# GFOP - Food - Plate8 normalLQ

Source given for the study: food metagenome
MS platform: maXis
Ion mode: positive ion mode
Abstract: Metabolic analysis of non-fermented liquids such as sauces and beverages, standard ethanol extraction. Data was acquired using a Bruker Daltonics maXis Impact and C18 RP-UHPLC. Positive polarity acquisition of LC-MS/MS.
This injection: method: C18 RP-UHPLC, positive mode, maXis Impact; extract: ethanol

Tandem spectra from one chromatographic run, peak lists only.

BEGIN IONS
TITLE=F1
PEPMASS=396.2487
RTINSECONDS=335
396.2473 100
394.1965 41
381.2279 38
364.1492 37
252.1356 36
379.1758 17
365.1545 16
346.1391 11
394.2693 10
288.1010 9
253.1398 9
384.1888 8
278.1209 8
382.2268 7
190.0840 7
368.1486 7
380.1811 7
239.1313 5
178.1228 5
382.1772 5
267.1554 4
318.1522 4
END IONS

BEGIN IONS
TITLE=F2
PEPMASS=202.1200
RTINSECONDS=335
174.0896 100
202.1201 19
145.0852 14
159.0667 9
161.0824 8
173.0825 6
175.0919 6
146.0943 5
187.0972 4
131.0717 4
END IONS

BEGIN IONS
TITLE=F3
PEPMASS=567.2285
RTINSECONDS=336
405.1771 100
406.1800 27
270.1463 27
271.1495 6
407.1821 4
END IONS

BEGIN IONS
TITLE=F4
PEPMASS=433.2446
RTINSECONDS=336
375.2035 100
332.1481 49
376.2064 29
331.1410 28
347.1715 20
359.1721 17
360.1793 17
346.1633 15
345.1560 13
333.1518 13
315.1465 10
344.1855 8
329.1608 7
311.0754 5
361.1808 5
294.1355 5
330.1649 4
348.1751 4
377.2090 4
433.2448 4
304.1160 3
END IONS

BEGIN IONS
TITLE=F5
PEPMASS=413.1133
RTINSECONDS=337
174.0897 100
413.1124 82
304.1174 78
178.1211 54
215.0790 51
385.0809 40
303.1103 35
217.0953 33
289.0944 29
189.1003 26
245.1264 23
216.0878 19
243.1112 19
305.1202 18
218.0788 17
157.1194 17
105.0324 14
410.2652 13
152.9983 13
175.0939 13
244.1188 12
179.1236 12
END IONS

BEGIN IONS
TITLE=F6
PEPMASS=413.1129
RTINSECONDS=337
174.0894 100
304.1168 82
178.1221 58
413.1127 57
215.0792 51
385.0809 39
303.1100 36
189.1006 29
289.0934 28
217.0938 26
245.1259 22
152.9990 19
216.0877 17
175.0918 17
305.1183 16
218.0785 15
105.0330 15
275.1133 14
157.1194 13
179.1242 12
243.1083 12
410.2676 11
END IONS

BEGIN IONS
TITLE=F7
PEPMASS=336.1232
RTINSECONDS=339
215.1285 100
216.1349 38
186.0904 23
200.1054 14
188.1048 13
187.0981 12
214.1182 11
159.1028 11
162.0892 9
190.1211 7
161.0827 5
217.1071 5
217.1393 4
336.1272 4
171.1053 4
232.1357 3
END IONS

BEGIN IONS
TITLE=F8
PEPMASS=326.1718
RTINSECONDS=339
201.1131 100
315.1593 88
216.1363 33
202.1172 23
188.1037 21
173.0824 20
314.1377 18
296.1242 16
287.1283 12
253.1078 10
311.1746 10
294.1106 10
312.1732 9
186.0923 8
250.0602 7
217.1400 7
300.1366 5
189.1084 4
228.1059 4
214.1173 4
172.0707 4
302.1509 4
END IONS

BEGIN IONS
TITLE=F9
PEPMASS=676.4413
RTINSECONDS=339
199.1313 100
213.1474 20
133.0860 17
200.1332 14
89.0593 8
177.1095 7
673.2964 6
229.1420 5
175.0975 5
287.1826 5
676.4346 5
317.2065 5
498.3386 4
673.3758 4
674.3518 4
415.2477 4
99.0409 4
128.0847 4
201.1366 4
331.1905 4
525.2863 4
169.1660 3
END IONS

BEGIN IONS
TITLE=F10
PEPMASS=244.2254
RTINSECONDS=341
184.2054 100
185.1188 16
213.1181 14
201.1122 14
216.1001 12
200.1006 12
185.2056 10
171.1030 8
173.0824 7
198.0867 6
214.1165 6
172.0792 6
157.0868 5
END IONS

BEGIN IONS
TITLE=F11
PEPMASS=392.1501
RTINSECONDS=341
220.0772 100
145.0478 70
317.1270 25
205.0540 23
173.0793 14
103.0381 12
221.0817 12
318.1319 10
377.1932 9
360.2535 6
146.0524 6
206.0587 5
222.0770 5
375.1945 4
378.1965 4
274.1175 4
359.1378 4
390.2414 3
374.2067 3
207.0510 3
202.1202 3
187.0965 3
END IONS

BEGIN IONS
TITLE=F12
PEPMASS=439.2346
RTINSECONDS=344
424.2105 100
381.1932 39
425.2143 33
439.2380 22
396.2150 19
382.1967 12
397.2221 5
426.2177 4
END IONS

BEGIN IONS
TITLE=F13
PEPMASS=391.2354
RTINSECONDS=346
335.1730 100
320.1481 63
391.2364 40
319.1445 38
376.2116 31
361.1883 31
318.1477 27
333.1601 23
336.1756 19
360.2495 13
389.2220 13
174.0902 11
374.1970 11
294.1473 11
317.1616 11
303.1421 10
321.1531 10
362.1931 10
359.2114 9
347.1741 9
377.2192 8
334.1609 7
END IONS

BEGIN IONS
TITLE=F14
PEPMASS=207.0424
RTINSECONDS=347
179.0483 100
144.0796 47
181.0454 25
178.0404 24
180.0439 12
143.0727 11
117.0709 6
115.0532 5
END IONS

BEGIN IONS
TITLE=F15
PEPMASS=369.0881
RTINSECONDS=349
326.0694 100
354.0646 64
247.0847 24
327.0728 20
355.0682 11
369.0872 9
367.1556 6
248.0861 6
201.1132 5
328.0661 5
262.1077 5
186.0906 4
356.0627 3
END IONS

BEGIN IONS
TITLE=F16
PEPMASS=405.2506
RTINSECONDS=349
349.1883 100
405.2508 36
350.1917 28
332.1623 23
319.1407 18
389.2197 16
188.0968 15
347.1731 15
390.2258 12
375.2037 12
202.1207 12
333.1626 10
334.1659 10
178.1216 8
174.0896 6
320.1458 6
348.1761 6
173.0826 5
321.1938 5
308.1620 5
203.1185 5
204.1344 4
END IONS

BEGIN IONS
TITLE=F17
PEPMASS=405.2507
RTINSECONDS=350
349.1886 100
405.2508 36
332.1622 24
350.1918 24
319.1415 19
347.1729 16
188.0960 14
375.2043 10
333.1630 8
178.1212 8
390.2273 7
334.1662 7
308.1618 7
202.1214 6
389.2199 5
203.1172 5
320.1454 5
174.0899 5
348.1758 4
204.1363 4
321.1932 4
317.1421 4
END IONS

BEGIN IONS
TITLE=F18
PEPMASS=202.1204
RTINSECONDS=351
174.0896 100
145.0871 17
202.1204 12
146.0945 10
175.0947 7
131.0747 6
161.0841 5
160.0768 4
173.0784 3
187.0987 3
130.0653 3
END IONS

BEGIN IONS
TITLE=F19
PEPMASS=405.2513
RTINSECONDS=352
349.1887 100
405.2514 35
332.1628 28
350.1919 23
319.1418 23
347.1733 18
188.0955 16
375.2047 11
333.1631 10
178.1216 9
334.1666 9
308.1632 9
390.2276 6
320.1460 6
317.1410 6
321.1932 5
174.0896 5
203.1173 5
202.1212 5
348.1768 5
204.1367 4
331.1783 4
END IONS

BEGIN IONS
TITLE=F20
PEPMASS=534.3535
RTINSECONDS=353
532.3387 100
296.1970 17
534.3464 15
352.2214 8
351.2141 7
254.1530 7
202.1217 6
308.2002 6
310.1780 5
269.1756 5
297.2025 4
230.1544 4
502.2872 4
516.3432 4
216.1406 3
268.1689 3
267.1577 3
END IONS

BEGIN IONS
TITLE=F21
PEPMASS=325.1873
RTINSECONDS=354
266.1536 100
309.1580 61
265.1438 37
310.1632 34
281.1240 29
308.1641 21
267.1547 20
280.1698 19
202.1207 18
293.1406 17
325.1893 12
311.1712 11
252.1370 11
237.1126 11
239.1296 8
254.1521 8
238.1193 7
278.1553 7
250.1204 7
282.1496 7
296.1232 7
263.1217 6
END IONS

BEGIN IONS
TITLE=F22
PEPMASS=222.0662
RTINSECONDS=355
179.0486 100
164.1056 46
181.0454 30
207.0425 28
144.0817 12
136.0739 10
180.0526 8
165.1118 7
135.0663 7
209.0390 6
178.0420 5
174.0881 5
173.0857 4
164.0663 4
188.1079 4
222.0680 4
172.0692 3
END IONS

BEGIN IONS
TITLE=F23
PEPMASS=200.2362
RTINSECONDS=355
200.2360 100
174.0898 42
145.0875 5
146.0953 5
173.0840 3
159.0705 3
175.0967 2
71.0854 2
198.0911 2
131.0713 2
187.0994 1
END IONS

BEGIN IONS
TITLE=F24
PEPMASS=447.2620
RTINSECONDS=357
389.2203 100
346.1647 52
345.1580 36
390.2236 30
361.1882 22
374.1957 19
373.1886 16
360.1806 14
329.1628 13
347.1689 13
344.1865 10
359.1733 9
362.1915 5
375.1991 5
318.1338 4
391.2262 4
317.1273 4
308.1500 4
330.1661 3
END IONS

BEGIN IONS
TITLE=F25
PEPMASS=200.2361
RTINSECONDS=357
174.0901 100
200.2358 51
158.0966 20
159.1039 19
145.0887 18
146.0947 9
187.0978 5
159.0659 4
175.0926 4
198.0892 4
END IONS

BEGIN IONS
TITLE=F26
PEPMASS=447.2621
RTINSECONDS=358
389.2205 100
346.1650 54
345.1581 40
390.2235 30
361.1883 25
374.1961 18
373.1894 17
329.1634 17
360.1810 15
347.1691 14
359.1738 11
344.1860 10
362.1924 6
318.1339 5
317.1264 5
375.2000 4
330.1663 4
308.1500 4
391.2266 3
END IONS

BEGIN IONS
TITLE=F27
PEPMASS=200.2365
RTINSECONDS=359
158.0961 100
159.1030 89
174.0913 63
187.0985 25
145.0872 10
146.0949 7
175.0930 6
159.0697 5
160.1075 5
144.0819 4
200.2383 4
172.0754 4
143.0679 4
END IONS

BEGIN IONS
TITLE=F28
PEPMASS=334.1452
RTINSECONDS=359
203.0929 100
218.1158 61
205.0558 23
202.0858 18
174.0912 15
204.0984 13
212.1042 9
203.0398 8
187.0990 7
287.0935 6
219.1210 6
149.0591 6
244.0747 5
189.0605 4
220.0781 4
216.0836 4
175.0435 4
206.0587 4
322.0970 3
276.0844 3
END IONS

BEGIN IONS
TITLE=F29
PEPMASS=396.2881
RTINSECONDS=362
178.1217 100
396.2859 38
259.2039 23
218.1531 22
203.1433 12
179.1247 11
214.2527 8
189.1249 7
219.1547 7
202.1195 6
215.2549 5
187.0991 5
176.1001 4
241.1943 4
150.0922 4
377.1838 4
338.1757 4
351.1760 4
357.1746 4
322.2118 4
333.1924 4
394.2227 4
END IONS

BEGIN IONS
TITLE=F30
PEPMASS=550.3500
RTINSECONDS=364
550.3502 100
270.1844 35
326.2101 19
310.1784 18
256.1685 16
548.3705 16
202.1219 10
328.1881 9
135.0793 7
271.1870 7
216.1357 6
242.1523 6
311.1842 6
215.1285 5
228.1362 5
191.1422 5
254.1531 5
240.1375 5
327.2129 4
256.1350 4
214.1227 4
226.1212 4
END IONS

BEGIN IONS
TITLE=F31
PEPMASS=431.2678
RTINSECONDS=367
429.2794 100
431.2683 77
371.1379 52
361.1909 37
376.0499 34
417.2492 23
401.2214 21
416.2458 20
391.0690 18
345.1602 18
415.2157 17
375.2069 17
216.1344 16
373.1862 16
188.1052 14
357.1596 14
362.1945 13
318.1340 13
387.2034 13
202.1234 11
372.1423 11
370.1239 10
END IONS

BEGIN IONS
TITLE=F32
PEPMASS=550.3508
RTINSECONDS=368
550.3500 100
270.1835 37
202.1217 12
242.1533 11
326.2100 11
328.1898 10
548.3671 10
310.1800 10
256.1675 9
215.1297 7
271.1874 7
195.1253 6
228.1365 6
214.1230 6
256.1323 6
135.0793 5
254.1542 5
216.1386 5
311.1836 5
226.1219 5
268.1689 4
165.1263 4
END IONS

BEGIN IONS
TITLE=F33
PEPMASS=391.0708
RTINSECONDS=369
376.0470 100
391.0711 48
359.1367 12
377.0517 12
331.1425 9
218.1553 8
378.0473 7
357.1569 6
271.0502 6
332.1590 5
376.2167 5
346.1525 5
373.2745 5
347.1685 5
389.2110 5
312.0887 4
202.1269 4
377.1564 4
373.1516 4
376.1561 4
361.1367 4
373.1865 3
END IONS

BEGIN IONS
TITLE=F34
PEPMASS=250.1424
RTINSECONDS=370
150.0541 100
179.0935 57
151.0612 45
136.0381 13
180.0972 6
201.1134 5
152.0635 4
END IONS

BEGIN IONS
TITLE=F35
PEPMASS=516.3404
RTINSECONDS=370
516.3461 100
195.1264 57
230.1529 44
294.1848 38
363.2293 31
178.1213 25
346.2191 23
254.1522 20
133.0853 17
217.1393 16
268.1696 16
109.1004 15
345.2194 15
292.1672 13
89.0613 13
215.1293 13
216.1375 13
514.3282 12
364.2332 12
354.2401 12
270.1852 12
486.2961 12
END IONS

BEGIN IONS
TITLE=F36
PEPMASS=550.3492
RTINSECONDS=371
550.3491 100
270.1823 23
195.1258 18
328.1883 14
165.1272 13
202.1210 10
133.0863 10
216.1375 8
363.2277 8
256.1682 7
323.2573 7
548.3369 6
548.3693 6
254.1573 5
310.1785 5
242.1530 5
240.1390 4
230.1546 4
271.1870 4
345.2189 4
89.0587 4
329.1964 4
END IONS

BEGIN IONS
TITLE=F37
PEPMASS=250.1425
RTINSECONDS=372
150.0544 100
179.0937 63
151.0616 50
136.0387 21
180.0962 5
152.0656 4
END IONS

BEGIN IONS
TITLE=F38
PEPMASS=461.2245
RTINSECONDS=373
446.2010 100
461.2242 62
401.1672 47
447.2042 32
431.1778 16
417.1621 15
402.1702 14
448.2023 8
445.1933 7
432.1810 5
418.1659 5
213.1022 4
405.1632 4
362.1069 4
403.1665 3
202.1223 3
END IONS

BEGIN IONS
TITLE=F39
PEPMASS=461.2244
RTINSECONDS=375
446.2011 100
461.2241 58
401.1667 41
447.2042 29
431.1775 16
402.1696 12
417.1617 11
448.2010 7
432.1809 5
445.1947 5
202.1239 4
418.1640 4
405.1625 4
403.1671 4
244.1323 3
390.1364 3
362.1067 3
213.1023 3
403.2333 3
END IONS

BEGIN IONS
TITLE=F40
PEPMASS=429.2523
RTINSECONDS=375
399.2057 100
414.2289 42
400.2086 31
429.2527 22
415.2316 13
401.2119 4
END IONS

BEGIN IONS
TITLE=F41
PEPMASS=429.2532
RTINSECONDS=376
399.2057 100
414.2290 37
400.2086 33
429.2530 19
415.2326 12
133.0642 5
401.2136 5
362.1617 4
417.2523 4
END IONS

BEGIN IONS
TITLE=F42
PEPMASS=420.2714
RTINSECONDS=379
282.1847 100
178.1225 87
420.2709 46
363.2056 20
283.1885 18
345.1196 17
242.1524 14
218.1541 11
347.1738 8
179.1233 8
254.1540 7
346.1248 6
267.1582 5
252.1381 4
364.2105 4
150.0924 3
119.0861 3
END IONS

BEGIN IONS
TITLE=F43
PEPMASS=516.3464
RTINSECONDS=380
516.3461 100
254.1526 13
270.1841 10
282.1845 8
255.1586 5
268.1681 4
269.1756 4
486.2985 3
271.1859 2
498.3351 2
283.1891 2
267.1612 2
310.1810 2
514.3315 2
280.1687 1
241.1441 1
135.0800 1
163.0760 1
240.1367 1
296.2007 1
226.1215 1
501.3243 1
END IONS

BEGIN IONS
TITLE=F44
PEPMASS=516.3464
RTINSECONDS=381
516.3461 100
254.1532 16
270.1843 13
282.1847 9
255.1579 5
269.1759 5
268.1685 5
486.2991 3
271.1882 3
267.1611 2
498.3355 2
283.1878 2
240.1373 1
487.3000 1
135.0799 1
241.1437 1
163.0750 1
229.1545 1
242.1535 1
499.3389 1
252.1360 1
280.1685 1
END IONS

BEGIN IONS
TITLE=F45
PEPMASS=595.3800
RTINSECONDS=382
389.2437 100
133.0855 73
230.1470 64
345.2194 58
371.2330 54
208.1326 49
327.2056 46
415.2599 41
89.0602 40
390.2492 23
177.1111 22
459.2888 17
349.2179 16
296.1888 15
433.2703 15
481.2598 14
437.2349 14
372.2402 13
360.2084 13
382.2216 13
252.1612 12
521.3188 11
END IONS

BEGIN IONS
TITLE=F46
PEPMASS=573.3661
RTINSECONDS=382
389.2436 100
133.0850 63
230.1481 60
371.2309 57
345.2212 57
89.0602 56
208.1334 51
415.2595 36
327.2060 29
437.2347 26
323.2569 24
349.2148 24
390.2469 23
360.2094 20
177.1130 16
459.2861 16
382.2242 16
393.2034 16
252.1602 15
209.1433 14
571.3481 13
349.1829 12
END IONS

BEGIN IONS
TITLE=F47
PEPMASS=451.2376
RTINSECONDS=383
451.2372 100
315.1487 35
436.2138 30
437.2187 10
316.1520 9
407.1743 8
422.1983 4
408.1800 4
423.2041 3
197.1537 3
438.2176 2
435.2062 2
202.1223 1
449.2715 1
END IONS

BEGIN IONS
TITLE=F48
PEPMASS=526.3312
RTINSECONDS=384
526.3303 100
281.1767 17
304.1680 13
197.1526 7
498.3411 6
133.0853 5
282.1806 5
511.3074 4
348.1973 4
202.1277 4
208.1318 4
512.3201 4
323.2572 4
89.0607 4
318.1836 3
319.1890 3
320.1996 3
389.2401 3
345.2201 3
242.1502 2
393.2065 2
499.3410 2
END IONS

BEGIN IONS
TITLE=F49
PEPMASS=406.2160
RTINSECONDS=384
391.1924 100
406.2158 94
392.1955 31
363.1616 7
393.1990 5
378.1849 3
376.1684 3
END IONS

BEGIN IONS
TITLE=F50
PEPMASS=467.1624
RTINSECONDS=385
465.2274 100
435.1346 95
356.1506 48
467.1620 40
436.1404 37
429.2501 32
253.1313 31
185.1516 27
423.2270 26
385.1882 19
374.2014 18
393.1804 16
430.2556 15
357.1570 13
414.2255 11
333.1567 11
437.1335 11
450.2704 11
254.1393 10
424.2338 10
454.2584 10
328.1439 10
END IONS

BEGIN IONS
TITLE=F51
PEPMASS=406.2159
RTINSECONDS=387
391.1920 100
406.2159 93
392.1954 29
363.1644 8
202.1214 6
244.1306 5
200.1087 4
378.1838 3
393.2025 3
216.1380 3
376.1656 3
392.1252 3
END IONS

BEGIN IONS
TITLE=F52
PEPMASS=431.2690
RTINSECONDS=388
431.2690 100
387.2063 20
401.2221 12
388.2117 10
373.1905 8
361.1908 6
376.2141 6
402.2265 5
374.1954 3
416.2454 3
389.2181 3
188.1066 2
359.1754 2
403.2344 2
362.1944 2
347.1749 2
375.2049 2
377.2181 2
415.2372 1
296.1998 1
360.1843 1
417.2494 1
END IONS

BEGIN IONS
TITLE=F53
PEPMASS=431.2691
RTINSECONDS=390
431.2690 100
387.2065 20
401.2205 12
388.2111 10
373.1908 9
361.1899 7
376.2145 6
402.2253 6
416.2455 3
374.1943 3
429.2545 3
389.2159 2
359.1753 2
403.2349 2
415.2397 2
296.2026 2
377.2165 2
347.1758 2
178.1227 2
188.1062 2
375.2088 2
399.2081 2
END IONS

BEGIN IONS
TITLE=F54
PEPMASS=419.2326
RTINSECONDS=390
346.1683 100
317.1257 29
347.1718 25
361.1898 23
417.2509 15
333.1597 13
345.1563 12
386.1979 11
371.1759 9
318.1306 7
356.1533 7
401.2247 6
200.1077 6
375.1677 6
387.2032 6
357.1544 5
402.1987 5
402.2265 4
359.1781 4
362.1908 4
416.2497 4
373.1520 4
END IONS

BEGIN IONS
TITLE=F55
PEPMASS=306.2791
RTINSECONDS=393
306.2794 100
250.1229 92
293.1393 31
171.1030 22
251.1254 14
265.1442 14
214.1247 13
199.0987 11
188.1066 8
228.1360 7
294.1459 7
98.0602 7
121.0661 7
291.0967 4
95.0854 4
290.1486 4
200.1075 4
182.1541 3
198.0905 3
266.1436 3
293.0987 3
236.0769 3
END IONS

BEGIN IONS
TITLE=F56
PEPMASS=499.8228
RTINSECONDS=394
195.0029 100
209.1414 31
391.2609 27
294.1844 22
482.1606 22
445.1909 20
497.1830 19
373.2498 16
306.2762 15
345.2545 13
295.1889 11
347.2351 10
446.1983 10
437.1234 10
133.0859 10
498.1939 9
483.1669 9
279.1626 8
417.2737 8
231.1554 7
89.0606 7
392.2603 6
END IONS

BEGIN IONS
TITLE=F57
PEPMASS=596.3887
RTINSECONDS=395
209.1424 100
391.2602 56
133.0857 41
231.1545 37
373.2497 27
347.2331 26
417.2760 22
350.2263 20
372.2390 18
345.2558 17
319.2399 17
89.0603 15
253.1683 15
275.1800 15
177.1116 13
393.2096 12
392.2649 12
590.3499 11
461.3005 11
437.2355 10
361.2169 10
328.2134 10
END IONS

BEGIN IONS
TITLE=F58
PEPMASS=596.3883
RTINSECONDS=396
209.1420 100
391.2604 47
231.1546 34
133.0859 30
347.2342 28
373.2506 28
89.0603 23
417.2758 21
345.2557 16
319.2400 14
372.2392 12
392.2643 12
393.2089 10
437.2346 10
253.1674 10
275.1815 10
350.2255 10
177.1110 8
435.2857 8
405.2427 8
394.2521 8
461.3023 8
END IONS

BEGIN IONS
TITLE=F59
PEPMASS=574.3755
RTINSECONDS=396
209.1418 100
391.2610 60
231.1544 36
347.2350 31
133.0860 28
373.2498 27
417.2766 23
89.0601 19
319.2394 17
345.2547 14
350.2246 14
392.2639 13
393.2102 12
275.1805 12
349.1841 11
372.2398 11
437.2358 10
361.2176 10
253.1678 9
383.2302 9
394.2518 9
328.2137 8
END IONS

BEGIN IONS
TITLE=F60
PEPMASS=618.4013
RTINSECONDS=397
209.1424 100
391.2612 58
231.1551 43
133.0856 37
347.2341 35
540.0067 33
373.2501 29
417.2765 28
89.0600 24
275.1798 15
319.2395 15
345.2558 14
392.2650 13
253.1679 12
350.2253 12
477.9893 12
177.1125 11
612.3695 11
372.2383 11
558.0158 11
437.2363 10
328.2127 10
END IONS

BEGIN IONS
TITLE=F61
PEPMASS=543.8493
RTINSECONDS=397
209.1418 100
391.2607 68
347.2349 29
373.2499 26
231.1545 25
89.0600 22
319.2397 20
133.0857 20
345.2550 18
417.2720 15
392.2635 15
328.2127 9
275.1805 8
177.1124 8
418.2773 7
461.3033 7
348.2359 7
393.2084 6
374.2547 6
306.2004 6
253.1687 6
435.2901 6
END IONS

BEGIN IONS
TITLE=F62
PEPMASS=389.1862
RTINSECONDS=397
270.1486 100
389.1860 44
332.1520 24
255.1254 23
271.1519 18
361.1912 9
202.1227 7
333.1549 6
347.1754 6
120.0444 6
256.1287 4
345.1236 4
254.1174 4
317.1287 4
226.0875 3
227.1295 3
END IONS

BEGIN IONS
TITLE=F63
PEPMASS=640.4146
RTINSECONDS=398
209.1414 100
133.0858 54
391.2604 53
231.1540 47
347.2338 30
417.2777 27
89.0604 27
373.2499 27
275.1815 19
319.2393 15
177.1121 15
253.1688 15
345.2577 14
372.2388 13
297.1941 11
392.2664 11
435.2822 11
394.2505 11
634.3763 10
323.2581 9
461.2993 9
437.2348 9
END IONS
